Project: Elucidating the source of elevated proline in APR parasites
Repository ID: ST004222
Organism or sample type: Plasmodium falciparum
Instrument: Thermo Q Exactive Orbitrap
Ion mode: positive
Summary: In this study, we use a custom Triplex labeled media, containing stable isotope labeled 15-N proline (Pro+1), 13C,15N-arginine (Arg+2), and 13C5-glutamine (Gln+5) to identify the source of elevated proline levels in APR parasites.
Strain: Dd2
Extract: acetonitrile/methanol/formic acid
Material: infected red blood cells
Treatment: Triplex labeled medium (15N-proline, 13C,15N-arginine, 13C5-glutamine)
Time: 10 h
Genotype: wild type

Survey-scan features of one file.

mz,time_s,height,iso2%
82.053,22,2.4e7,-
210.059,22,2.2e6,-
214.082,22,1.8e6,-
196.170,23,1.1e7,-
118.065,23,6.8e6,-
74.096,23,2.1e6,-
100.076,23,1.6e7,-
182.986,23,2.6e6,-
100.076,24,1.6e7,-
199.189,24,1.9e6,-
198.186,25,1.4e7,-
100.076,31,1.4e7,-
100.076,38,1.3e7,-
100.076,41,1.2e7,-
100.076,41,1.3e7,-
100.076,46,1.2e7,-
100.076,47,1.2e7,-
100.076,52,1.3e7,-
100.076,55,1.2e7,-
100.076,63,1.2e7,-
355.064,64,4.2e6,2
100.076,67,1.2e7,-
100.076,75,1.3e7,-
100.076,76,1.2e7,-
124.087,77,9.9e6,-
688.588,90,1.5e6,22
604.539,90,1.4e6,-
663.455,90,3.3e6,11
662.573,90,3.2e6,26
638.573,90,1.1e7,-
636.557,90,1.1e7,-
634.542,90,6.5e6,-
660.557,90,5.2e6,-
601.520,90,3.1e6,-
640.588,90,2.6e6,-
686.573,90,2.1e6,-
643.530,90,1.4e6,-
339.290,91,1.3e7,2
313.274,91,5.2e6,2
612.557,91,4.3e6,9
